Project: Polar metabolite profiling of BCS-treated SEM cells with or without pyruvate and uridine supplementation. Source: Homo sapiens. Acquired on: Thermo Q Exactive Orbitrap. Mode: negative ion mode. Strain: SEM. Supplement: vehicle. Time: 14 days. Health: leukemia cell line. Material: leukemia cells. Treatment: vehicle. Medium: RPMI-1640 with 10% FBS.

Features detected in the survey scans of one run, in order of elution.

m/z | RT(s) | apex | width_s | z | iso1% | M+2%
112.988 | 933 | 1.5e5 | 6 | - | - | -
141.002 | 936 | 1.7e5 | 16 | - | - | -
184.991 | 937 | 6.0e4 | 17 | - | - | -
335.008 | 940 | 5.8e4 | 19 | - | - | -
112.988 | 941 | 1.2e5 | 8 | - | - | -
117.019 | 942 | 4.1e5 | 8 | - | - | -
351.003 | 945 | 5.7e4 | 14 | - | - | -
112.988 | 948 | 1.3e5 | 5 | - | - | -
135.945 | 948 | 1.1e5 | 288 | - | - | -
135.030 | 950 | 6.9e5 | 28 | - | - | -
117.019 | 950 | 4.4e5 | 8 | - | - | -
406.902 | 951 | 1.1e5 | 149 | - | - | -
80.965 | 951 | 3.0e5 | 23 | - | - | -
271.987 | 951 | 7.0e4 | 13 | - | - | -
389.475 | 953 | 5.8e4 | 20 | - | - | -
117.019 | 955 | 4.0e5 | 11 | - | - | -
128.035 | 959 | 3.1e5 | 28 | - | - | -
363.977 | 964 | 2.2e5 | 17 | 1 | 15 | 4
112.988 | 965 | 1.2e5 | 6 | - | - | -
115.004 | 970 | 1.4e5 | 140 | - | - | -
112.988 | 970 | 1.1e5 | 5 | - | - | -
127.004 | 972 | 1.7e5 | 117 | - | - | -
173.957 | 973 | 6.0e4 | 212 | - | - | -
232.925 | 975 | 1.1e5 | 200 | - | - | -
128.035 | 976 | 3.1e5 | 12 | - | - | -
135.030 | 980 | 6.8e5 | 20 | - | - | -
117.019 | 980 | 4.7e5 | 12 | - | - | -
154.947 | 980 | 1.8e5 | 227 | - | - | -
135.030 | 987 | 7.3e5 | 11 | - | - | -
172.958 | 987 | 5.7e5 | 226 | - | - | -
128.035 | 987 | 3.3e5 | 22 | 1 | 7 | -
334.003 | 987 | 7.0e4 | 17 | - | - | -
117.019 | 989 | 4.3e5 | 12 | - | - | -
112.988 | 990 | 1.4e5 | 9 | - | - | -
90.971 | 994 | 9.1e4 | 218 | - | - | -
156.943 | 995 | 6.6e4 | 190 | - | - | -
328.925 | 1001 | 1.7e5 | 167 | - | - | -
314.886 | 1001 | 7.4e4 | 133 | - | - | -
117.019 | 1003 | 4.2e5 | 9 | - | - | -
401.959 | 1003 | 6.9e4 | 16 | 1 | 18 | -
134.046 | 1003 | 5.9e4 | 229 | - | - | -
250.947 | 1004 | 1.2e5 | 133 | - | - | -
112.988 | 1009 | 9.9e4 | 12 | - | - | -
93.019 | 1009 | 7.2e4 | 44 | - | - | -
128.035 | 1011 | 3.0e5 | 25 | - | - | -
80.965 | 1017 | 2.9e5 | 9 | - | - | -
117.019 | 1019 | 4.6e5 | 20 | - | - | -
80.965 | 1023 | 2.8e5 | 8 | - | - | -
112.988 | 1025 | 1.1e5 | 6 | - | - | -
112.988 | 1034 | 9.6e4 | 6 | - | - | -
172.970 | 1039 | 9.6e4 | 128 | - | - | -
135.030 | 1040 | 7.0e5 | 39 | - | - | -
117.019 | 1045 | 4.3e5 | 17 | - | - | -
128.035 | 1045 | 3.2e5 | 25 | - | - | -
94.993 | 1051 | 2.4e5 | 114 | - | - | -
154.960 | 1051 | 7.7e4 | 114 | - | - | -
204.913 | 1053 | 8.2e4 | 67 | - | - | -
254.919 | 1053 | 7.2e4 | 100 | - | - | -
99.009 | 1056 | 2.7e5 | 5 | - | - | -
244.906 | 1056 | 7.7e4 | 33 | - | - | -
350.870 | 1058 | 5.7e4 | 8 | - | - | -
135.030 | 1061 | 6.7e5 | 67 | - | - | -
128.035 | 1061 | 2.9e5 | 21 | - | - | -
80.965 | 1061 | 2.8e5 | 105 | - | - | -
438.929 | 1065 | 1.3e5 | 9 | - | - | -
112.988 | 1065 | 1.0e5 | 6 | - | - | -
71.013 | 1065 | 9.4e4 | 6 | - | - | -
200.957 | 1065 | 9.0e4 | 8 | - | - | -
227.966 | 1067 | 7.8e4 | 3 | - | - | -
120.972 | 1067 | 7.6e4 | 68 | - | - | -
162.951 | 1068 | 2.0e5 | 10 | - | - | -
129.030 | 1068 | 1.0e5 | 320 | - | - | -
93.019 | 1068 | 7.5e4 | 20 | - | - | -
123.003 | 1068 | 6.7e4 | 7 | - | - | -
228.844 | 1068 | 6.1e4 | 6 | - | - | -
122.962 | 1070 | 1.6e5 | 15 | - | - | -
162.903 | 1070 | 1.4e5 | 7 | - | - | -
122.931 | 1070 | 9.4e4 | 9 | - | - | -
310.877 | 1070 | 8.2e4 | 6 | - | - | -
232.924 | 1070 | 7.0e4 | 6 | - | - | -
352.945 | 1070 | 6.4e4 | 3 | - | - | -
294.919 | 1071 | 2.3e5 | 12 | - | - | -
188.930 | 1071 | 2.1e5 | 9 | - | - | -
498.818 | 1071 | 1.5e5 | 12 | - | - | -
79.865 | 1071 | 1.3e5 | 6 | - | - | -
101.989 | 1071 | 9.9e4 | 9 | - | - | -
416.945 | 1071 | 8.8e4 | 13 | - | - | -
124.001 | 1073 | 2.9e5 | 12 | - | - | -
188.948 | 1073 | 2.3e5 | 10 | - | - | -
71.013 | 1073 | 1.3e5 | 6 | - | - | -
139.001 | 1073 | 1.1e5 | 15 | - | - | -
100.040 | 1073 | 1.1e5 | 57 | - | - | -
70.313 | 1073 | 1.0e5 | 4 | - | - | -
185.118 | 1073 | 7.8e4 | 155 | - | - | -
500.815 | 1073 | 7.5e4 | 11 | - | - | -
354.859 | 1074 | 1.6e5 | 22 | - | - | -
336.900 | 1074 | 1.0e6 | 26 | - | - | -
180.926 | 1074 | 5.9e5 | 29 | - | - | -
392.855 | 1074 | 5.1e5 | 22 | - | - | -
123.971 | 1074 | 5.0e5 | 31 | - | - | -
